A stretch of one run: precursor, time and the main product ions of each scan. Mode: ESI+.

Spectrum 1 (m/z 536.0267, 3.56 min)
> 534.193	562
> 533.855	529
> 533.337	999
> 527.801	445
> 524.832	462
> 514.578	520
> 384.062	479
> 382.983	403
> 297.120	411
> 219.106	437

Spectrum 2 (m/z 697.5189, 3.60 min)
> 695.228	982
> 493.162	786
> 356.123	819
> 342.041	982
> 299.086	770
> 249.076	786
> 215.029	835
> 191.063	753
> 181.053	999
> 123.036	901

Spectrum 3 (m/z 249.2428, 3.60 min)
> 247.186	415
> 247.124	999
> 247.092	603
> 218.056	697
> 189.937	584
> 189.880	452
> 183.904	546
> 175.104	961
> 171.083	867
> 125.048	904

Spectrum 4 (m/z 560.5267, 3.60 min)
> 558.839	860
> 558.327	806
> 557.820	999
> 547.153	602
> 539.676	570
> 519.147	548
> 373.709	580
> 311.051	698
> 279.130	612
> 112.021	559

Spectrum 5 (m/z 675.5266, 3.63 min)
> 556.196	258
> 532.828	250
> 491.202	241
> 328.158	276
> 314.093	245
> 313.090	637
> 181.049	241
> 169.051	353
> 151.040	999
> 137.059	280

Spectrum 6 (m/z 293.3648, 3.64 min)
> 290.992	395
> 277.162	453
> 274.216	403
> 273.220	588
> 255.107	496
> 237.150	445
> 233.120	453
> 201.006	420
> 160.133	999
> 97.063	386

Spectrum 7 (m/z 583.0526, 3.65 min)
> 581.370	999
> 580.354	662
> 580.046	810
> 579.859	742
> 498.461	824
> 401.140	689
> 324.139	702
> 309.172	702
> 124.080	635
> 107.081	635

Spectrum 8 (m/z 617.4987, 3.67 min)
> 614.747	455
> 492.066	504
> 406.061	514
> 333.160	504
> 297.003	455
> 275.076	999
> 269.001	445
> 265.041	445
> 200.067	475
> 167.070	633

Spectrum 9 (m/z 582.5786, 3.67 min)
> 580.328	999
> 579.828	641
> 519.300	554
> 497.164	532
> 494.098	597
> 293.223	511
> 285.075	511
> 269.102	673
> 155.099	586
> 133.083	532

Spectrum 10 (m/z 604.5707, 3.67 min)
> 602.351	744
> 601.857	999
> 593.362	588
> 580.323	451
> 483.225	451
> 445.155	470
> 404.135	607
> 283.964	500
> 277.112	597
> 123.118	519

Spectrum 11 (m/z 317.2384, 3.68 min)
> 315.224	999
> 295.093	305
> 292.045	292
> 263.249	299
> 231.019	312
> 218.232	344
> 210.082	305
> 182.992	312
> 170.069	389
> 107.048	272

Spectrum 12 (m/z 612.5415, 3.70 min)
> 609.318	830
> 609.225	999
> 391.207	765
> 316.691	753
> 284.172	947
> 243.073	714
> 219.074	714
> 133.051	726
> 131.076	739
> 119.052	700

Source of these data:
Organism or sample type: Homo sapiens
Acquired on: maXis
Clinical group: healthy
Material: skin swab
Method: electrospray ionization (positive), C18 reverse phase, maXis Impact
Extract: ethanol-water (1:1)
Title: 3D molecular analysis of skin surface -man -Woman. MS/MS Data
